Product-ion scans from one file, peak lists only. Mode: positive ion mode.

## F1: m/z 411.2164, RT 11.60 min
109.103:4 239.152:6 324.236:2 411.213:19 411.217:70 411.220:100

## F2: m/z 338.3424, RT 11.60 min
95.085:4 95.087:3 256.264:13 256.266:24 256.269:6 256.271:6 277.290:3 338.340:27 338.343:100 338.346:77

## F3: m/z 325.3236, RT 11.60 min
111.119:27 221.231:27 267.275:16 284.305:22 285.278:16 285.281:32 285.286:41 285.307:12 308.264:19 325.324:100

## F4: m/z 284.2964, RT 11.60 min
97.102:5 100.077:6 100.079:6 102.093:7 206.199:7 284.294:17 284.297:100 284.299:68

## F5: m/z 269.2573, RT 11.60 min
100.112:60 102.076:9 111.118:43 186.226:100 186.230:27 196.207:50 269.260:64

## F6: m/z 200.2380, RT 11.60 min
114.131:1 116.142:3 116.144:4 116.146:8 116.147:2 200.238:73 200.241:100

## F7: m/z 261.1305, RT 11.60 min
127.037:10 206.971:7 261.131:27 261.133:100

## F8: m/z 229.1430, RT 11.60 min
229.120:7 229.142:69 229.144:100 229.147:42 229.178:22

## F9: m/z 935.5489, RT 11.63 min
105.070:100 105.072:69 105.074:27 121.068:26 133.085:45 133.087:36 133.092:21 133.096:28 177.113:28 177.117:34

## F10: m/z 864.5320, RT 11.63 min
105.069:35 105.070:60 105.072:100 105.074:35 121.066:23 133.085:28 133.089:44 847.516:37 864.530:62 864.534:43

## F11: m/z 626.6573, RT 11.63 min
534.601:4 626.651:49 626.663:100

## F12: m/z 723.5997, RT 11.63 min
101.060:4 451.238:2 573.415:3 625.310:1 628.480:2 667.454:2 721.494:3 723.605:100

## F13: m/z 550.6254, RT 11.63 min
550.628:100 550.635:94

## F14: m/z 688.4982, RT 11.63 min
125.096:44 171.103:38 397.222:40 397.228:34 398.234:38 415.235:100 483.375:29 484.376:32 653.468:42 688.508:34

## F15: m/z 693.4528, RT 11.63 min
95.085:5 97.102:6 125.096:5 125.098:5 171.103:5 227.132:5 693.443:21 693.451:32 693.456:100 693.460:36

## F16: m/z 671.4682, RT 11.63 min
97.102:77 125.096:51 125.100:57 171.103:75 227.130:49 397.225:81 415.235:74 483.371:100 653.464:41 653.472:42

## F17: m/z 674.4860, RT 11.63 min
97.102:74 125.098:78 171.103:57 227.130:54 415.239:54 483.368:51 484.369:57 484.372:100 485.375:65 654.474:62

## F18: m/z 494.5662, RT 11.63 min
494.560:13 494.564:100 494.567:38 494.571:65 494.574:44 494.708:2

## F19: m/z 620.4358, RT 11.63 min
133.089:26 133.103:23 203.181:23 207.101:24 312.261:23 330.147:30 620.432:24 620.436:100 620.440:26 620.444:51

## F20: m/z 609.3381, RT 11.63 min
411.210:1 531.026:2 539.090:1 541.095:1 553.271:2 609.339:100 609.342:77 609.346:34

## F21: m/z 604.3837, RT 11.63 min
121.066:51 163.078:42 177.129:41 207.103:22 263.168:68 264.173:13 475.234:24 531.288:11 531.296:10 604.387:100

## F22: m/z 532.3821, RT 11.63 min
121.066:37 121.069:21 149.098:24 235.173:20 277.219:24 515.354:22 515.361:57 515.365:58 532.385:100 532.389:96

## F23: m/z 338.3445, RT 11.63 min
95.087:4 100.077:5 109.103:5 256.264:9 256.266:17 257.269:6 338.340:15 338.343:100 338.346:30 338.349:29

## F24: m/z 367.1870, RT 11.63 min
123.119:44 149.136:39 177.113:24 195.124:59 247.253:44 281.225:38 349.296:50 367.186:30 367.189:88 367.192:100

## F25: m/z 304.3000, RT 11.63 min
117.071:4 212.240:5 212.242:9 213.245:8 246.203:4 304.298:18 304.301:72 304.303:100

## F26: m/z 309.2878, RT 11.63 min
95.087:100 109.101:24 125.133:26 125.135:25 185.166:23 239.177:22 266.286:32 267.272:31 268.270:33 309.291:41

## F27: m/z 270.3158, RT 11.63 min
186.224:3 270.317:79 270.319:100

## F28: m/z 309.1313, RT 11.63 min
95.088:36 107.085:36 194.057:20 267.081:21 285.025:32 295.025:23 309.127:79 309.130:97 309.133:45 309.135:100

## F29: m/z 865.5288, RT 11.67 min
101.060:11 105.070:100 121.066:16 131.105:8 133.089:38 147.080:14 149.098:10 157.088:9 766.533:9 865.524:11

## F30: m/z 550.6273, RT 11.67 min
550.624:51 550.628:100 550.631:82 550.635:66 550.639:92

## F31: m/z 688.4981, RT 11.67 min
125.098:79 171.101:51 227.132:50 397.222:69 415.229:46 415.235:100 483.368:54 483.375:42 654.466:47 671.477:48

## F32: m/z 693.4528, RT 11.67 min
95.085:4 126.099:4 129.054:3 149.063:5 172.105:3 227.125:2 249.112:3 693.451:21 693.456:100 693.460:62

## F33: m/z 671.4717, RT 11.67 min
125.098:76 227.130:54 397.222:41 397.225:81 415.232:100 415.235:42 415.239:89 483.368:42 483.375:53 484.372:60

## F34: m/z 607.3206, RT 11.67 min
142.940:21 203.183:26 245.145:17 279.117:43 309.277:19 355.138:22 447.389:22 605.362:23 607.323:44 607.327:100

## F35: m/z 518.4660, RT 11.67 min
102.095:21 125.061:20 130.159:49 198.151:35 412.323:20 461.307:28 518.461:100 518.465:36 518.469:80 518.472:73

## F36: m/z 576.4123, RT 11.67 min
133.087:32 559.388:31 559.391:61 560.390:33 560.401:34 576.405:35 576.409:39 576.412:36 576.416:100 576.420:59

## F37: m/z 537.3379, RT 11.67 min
105.074:12 160.976:12 364.207:12 371.161:10 498.218:11 537.330:17 537.334:20 537.337:21 537.341:44 537.345:100

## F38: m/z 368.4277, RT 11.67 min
368.390:7 368.423:13 368.426:74 368.429:100 368.432:31 368.435:26

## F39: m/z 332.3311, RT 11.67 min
104.062:6 117.074:6 119.085:5 120.092:7 240.268:8 240.273:14 241.273:7 332.333:100 332.336:84

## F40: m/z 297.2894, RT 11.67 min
102.127:45 177.167:10 184.211:23 254.282:12 256.269:100 297.290:61 297.293:67

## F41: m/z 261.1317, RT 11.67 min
134.975:9 174.007:13 244.099:11 261.131:94 261.133:100

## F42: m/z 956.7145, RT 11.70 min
101.057:15 101.058:19 101.060:56 101.061:100 101.063:31 173.118:45 173.123:18 173.139:17 245.180:15 954.514:14

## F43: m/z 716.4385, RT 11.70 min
105.072:77 105.074:43 133.089:64 147.080:28 699.407:24 716.431:37 716.435:70 716.439:57 716.443:40 716.448:100

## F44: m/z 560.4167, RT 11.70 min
144.115:56 174.007:45 199.095:53 227.132:65 355.281:43 355.284:55 355.287:78 355.293:53 443.134:46 455.339:100

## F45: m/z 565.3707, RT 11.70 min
107.085:35 109.103:29 152.992:30 237.165:39 295.196:29 309.286:32 384.324:32 565.365:100 565.372:98 565.376:33

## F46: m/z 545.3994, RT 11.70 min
121.068:60 122.068:49 133.087:50 146.120:87 165.092:65 187.135:68 456.358:49 486.287:59 545.401:100 545.404:52

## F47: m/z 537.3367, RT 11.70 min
127.041:11 142.062:11 309.277:10 371.164:11 476.289:11 496.167:11 537.330:15 537.337:36 537.341:43 537.345:100

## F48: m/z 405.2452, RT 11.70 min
119.087:22 196.116:25 390.220:28 390.223:42 390.226:21 390.230:29 391.226:20 405.243:100 405.246:98 405.249:86

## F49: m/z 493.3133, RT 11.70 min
111.044:8 121.066:7 377.232:7 431.246:8 437.209:7 454.109:6 493.310:14 493.313:100 493.317:75 493.320:34

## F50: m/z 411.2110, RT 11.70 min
133.094:9 142.940:15 142.943:10 175.097:6 371.161:7 371.164:17 371.167:13 395.237:6 411.213:24 411.217:100

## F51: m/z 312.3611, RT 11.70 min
102.093:8 312.364:100

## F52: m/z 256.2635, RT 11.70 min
125.139:7 144.144:7 256.264:21 256.266:100

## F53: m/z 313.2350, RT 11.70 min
105.070:13 141.094:9 157.102:13 161.062:11 211.171:9 255.129:9 278.220:9 313.233:38 313.236:100 313.239:44

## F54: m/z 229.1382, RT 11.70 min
109.104:52 117.074:29 125.018:42 149.074:43 178.079:45 229.142:100

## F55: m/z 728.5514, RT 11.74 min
97.104:44 117.055:43 117.057:39 129.056:38 140.084:48 285.241:39 543.071:36 728.549:100 728.557:41 728.562:83

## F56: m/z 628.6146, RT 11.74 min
127.078:8 626.560:9 628.614:54 628.618:100 628.622:19

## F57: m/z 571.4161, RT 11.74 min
111.048:12 125.098:12 128.069:16 373.194:11 467.334:10 571.408:24 571.411:18 571.415:19 571.419:24 571.423:100

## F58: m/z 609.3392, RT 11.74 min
101.061:3 411.210:2 507.310:3 540.092:3 567.350:2 592.261:5 606.288:2 609.339:34 609.342:100 609.346:22

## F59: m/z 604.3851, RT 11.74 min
121.066:17 163.078:34 177.132:83 178.134:15 207.108:20 263.165:55 475.231:38 475.238:26 532.290:18 604.387:100

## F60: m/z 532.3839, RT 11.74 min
121.066:30 122.069:29 403.238:39 403.241:27 435.377:31 515.347:60 515.357:94 515.361:50 532.382:44 532.389:100

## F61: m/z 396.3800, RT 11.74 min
97.065:6 102.093:5 108.095:5 123.117:7 158.156:18 158.158:15 158.160:8 339.338:5 396.381:14 396.385:100

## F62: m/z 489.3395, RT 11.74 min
152.997:17 228.891:19 279.167:12 400.245:14 428.196:12 471.092:13 489.334:22 489.338:36 489.341:100 489.345:88

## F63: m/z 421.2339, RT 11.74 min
189.170:6 321.139:14 421.230:30 421.233:100 421.237:86 421.240:40

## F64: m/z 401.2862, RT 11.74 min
107.056:15 199.075:29 200.080:18 281.246:19 299.162:30 299.165:35 399.256:37 401.286:26 401.289:59 401.292:100

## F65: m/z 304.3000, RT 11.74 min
212.236:5 212.238:5 212.242:12 213.245:1 304.301:53 304.303:100

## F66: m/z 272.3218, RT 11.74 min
186.224:40 187.228:100

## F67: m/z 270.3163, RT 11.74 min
102.130:1 186.219:1 186.222:1 186.224:1 186.226:2 186.228:1 270.317:100 270.319:80

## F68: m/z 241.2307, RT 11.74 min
198.222:100 213.187:47 223.208:68 241.229:48 241.234:95

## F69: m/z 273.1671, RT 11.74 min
95.073:14 99.968:12 140.996:14 182.108:5 191.971:4 233.082:6 273.166:17 273.169:100

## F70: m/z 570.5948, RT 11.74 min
268.307:1 479.540:3 567.471:3 570.596:33 570.600:100 570.603:27

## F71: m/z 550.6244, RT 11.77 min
550.628:100 550.706:1

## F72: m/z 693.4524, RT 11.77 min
97.066:13 171.108:15 231.122:13 485.371:12 691.439:13 693.443:20 693.447:20 693.451:22 693.456:72 693.460:100

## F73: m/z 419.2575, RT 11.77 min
119.064:12 119.085:14 123.121:11 127.150:11 149.020:11 149.026:15 390.220:10 404.241:38 405.246:14 419.260:100

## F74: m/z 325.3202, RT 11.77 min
99.118:48 100.077:28 105.072:56 130.164:41 135.082:28 282.315:32 284.297:83 284.299:100 325.321:41 325.324:79

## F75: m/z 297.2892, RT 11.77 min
186.226:81 256.266:71 256.269:87 297.287:100 297.293:52

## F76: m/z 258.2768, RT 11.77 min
116.110:41 240.270:100 258.279:65

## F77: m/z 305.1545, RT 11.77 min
171.066:15 183.005:15 184.891:12 222.863:15 305.156:59 305.159:100

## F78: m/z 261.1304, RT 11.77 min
96.961:7 98.037:7 168.981:5 180.012:4 219.837:5 261.133:100

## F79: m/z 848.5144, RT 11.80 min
105.070:31 105.072:25 105.074:27 133.089:30 133.091:43 134.088:28 177.115:43 848.510:100 848.514:81 848.523:58

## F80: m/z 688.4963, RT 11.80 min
125.096:55 125.098:46 227.130:46 397.222:48 397.225:42 415.235:62 415.239:48 483.371:63 653.464:46 653.468:100

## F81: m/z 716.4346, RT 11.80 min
105.062:18 105.072:100 106.075:31 122.076:21 177.115:22 700.418:20 716.431:39 716.435:69 716.439:42 716.443:65

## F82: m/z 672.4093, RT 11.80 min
105.070:26 105.072:100 105.074:26 131.089:21 225.037:17 387.027:18 504.059:17 655.384:27 672.411:32 672.415:82

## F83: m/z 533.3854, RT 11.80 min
128.979:4 435.368:5 435.374:4 497.347:4 531.390:5 533.377:32 533.381:55 533.385:100 533.388:41 533.392:18

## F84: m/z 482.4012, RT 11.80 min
107.085:26 142.942:21 163.110:18 283.179:100 283.181:17 331.202:22 367.192:29 460.282:17 466.391:18 467.361:35

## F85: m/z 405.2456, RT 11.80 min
103.071:6 119.087:17 120.092:6 196.112:12 298.160:7 390.226:27 391.226:17 391.232:7 405.243:37 405.249:100

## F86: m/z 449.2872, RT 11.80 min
95.047:6 101.058:6 127.041:6 209.098:6 331.187:7 414.305:8 449.283:41 449.286:30 449.289:100 449.293:63

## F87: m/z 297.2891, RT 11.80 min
97.101:41 156.180:59 186.222:55 186.230:50 187.228:47 211.199:63 256.266:91 256.269:57 256.271:45 297.290:100

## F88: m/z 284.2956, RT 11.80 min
100.077:4 100.079:8 284.291:14 284.294:19 284.297:100 284.299:53

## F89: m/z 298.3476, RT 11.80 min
102.128:10 123.119:16 139.115:7 185.166:8 186.224:18 256.271:7 283.266:9 298.345:28 298.348:100 298.351:100

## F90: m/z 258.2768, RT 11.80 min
230.248:44 240.273:14 258.276:100

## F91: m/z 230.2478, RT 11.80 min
212.233:11 212.240:22 230.246:34 230.251:100

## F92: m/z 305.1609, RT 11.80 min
115.958:6 206.801:8 219.027:11 222.861:10 305.159:100 305.161:35 305.164:54

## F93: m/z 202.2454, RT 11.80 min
116.144:100 117.146:37 117.149:82 202.245:94 202.249:85

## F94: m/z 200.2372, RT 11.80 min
114.130:1 116.144:9 116.146:5 116.147:2 117.147:1 200.238:93 200.241:100

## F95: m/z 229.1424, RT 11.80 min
101.117:10 229.142:68 229.144:100

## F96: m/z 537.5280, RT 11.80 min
281.294:71 282.281:100 282.286:44 299.315:98 300.308:41 310.312:37

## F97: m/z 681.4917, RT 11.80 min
108.074:60 339.722:44 466.965:46 494.311:44 673.494:50 673.990:42 675.468:44 681.490:45 681.494:100 681.498:74

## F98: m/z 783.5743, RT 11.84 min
124.089:2 189.020:3 393.301:100 393.307:17 394.305:19 394.314:7 395.316:5 413.270:37 414.273:8 415.277:3

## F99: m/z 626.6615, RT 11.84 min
624.394:2 626.655:28 626.659:35 626.663:100 626.667:48 626.671:16

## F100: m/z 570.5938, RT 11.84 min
570.596:100 570.607:87 570.645:4

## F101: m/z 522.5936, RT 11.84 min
522.174:1 522.597:100 522.600:62 522.604:48

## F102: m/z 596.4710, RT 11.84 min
111.119:23 114.131:23 116.146:22 200.236:29 200.238:21 200.241:100 200.245:61 478.374:21 581.466:23 596.472:35

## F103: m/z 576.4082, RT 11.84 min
119.047:24 125.063:28 559.384:25 559.388:23 560.390:25 560.408:23 576.405:27 576.409:55 576.412:100 576.416:72

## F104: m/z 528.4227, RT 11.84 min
130.157:25 130.161:100 130.163:96 229.144:49 229.149:25 339.291:27 493.387:45 493.390:61 493.397:22 526.379:23

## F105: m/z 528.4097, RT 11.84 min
120.089:21 371.231:21 411.217:51 411.223:24 467.115:31 511.379:33 511.387:29 511.390:44 528.411:41 528.415:100

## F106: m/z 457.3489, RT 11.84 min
130.163:28 195.126:26 315.191:23 327.225:23 358.152:26 361.329:29 415.187:33 416.231:27 457.344:51 457.354:100

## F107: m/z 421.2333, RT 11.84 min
120.968:8 140.996:10 195.142:7 295.220:10 321.144:12 321.147:14 377.210:8 421.230:41 421.233:100 421.237:80

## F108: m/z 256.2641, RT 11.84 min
256.264:44 256.266:100 256.271:25 256.299:11 256.302:3

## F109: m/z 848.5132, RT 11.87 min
105.070:82 105.072:100 165.092:25 225.131:31 565.399:27 848.505:42 848.510:29 848.514:38 848.519:45 848.523:55

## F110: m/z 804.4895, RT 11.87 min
105.072:70 105.077:27 105.098:31 131.086:39 147.082:31 149.098:29 165.088:25 804.486:100 804.495:77 804.500:37

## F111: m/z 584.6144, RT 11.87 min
270.322:9 582.095:3 584.606:36 584.610:47 584.614:100 584.617:42 584.621:22

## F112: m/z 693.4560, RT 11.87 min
171.101:32 181.052:27 190.979:32 329.306:20 579.235:16 693.447:24 693.451:30 693.456:100 693.460:90 693.464:32

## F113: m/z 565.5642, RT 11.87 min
109.068:15 149.134:30 281.294:18 299.312:16 309.330:15 327.336:7 328.338:13 565.564:100

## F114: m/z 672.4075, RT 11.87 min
105.072:54 106.074:10 131.089:10 133.087:22 133.091:16 151.076:12 559.283:9 627.367:10 655.384:9 672.411:100

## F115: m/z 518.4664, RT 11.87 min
111.084:23 130.159:44 130.163:33 198.151:20 471.384:30 503.385:20 518.461:17 518.465:45 518.469:31 518.472:100

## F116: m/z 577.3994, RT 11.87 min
121.066:29 121.068:45 134.092:31 559.384:79 559.388:45 560.393:27 577.392:90 577.396:85 577.399:100 577.403:65

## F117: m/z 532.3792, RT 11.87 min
149.138:39 167.104:39 177.115:73 177.132:63 436.367:44 467.149:34 515.361:100 515.368:35 532.378:50 532.385:96

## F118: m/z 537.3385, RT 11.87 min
105.072:6 107.087:7 107.089:8 111.043:12 127.037:8 400.292:6 537.334:22 537.337:44 537.341:65 537.345:100

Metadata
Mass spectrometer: timsTOF fleX
Run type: blank
Method: timsTOF fleX
Project: TIMSCONVERT Raw Data LC-TIMS-MS/MS MALDI-TIMS-qTOF-DD MAALDI-TIMS-qTOF-IMS
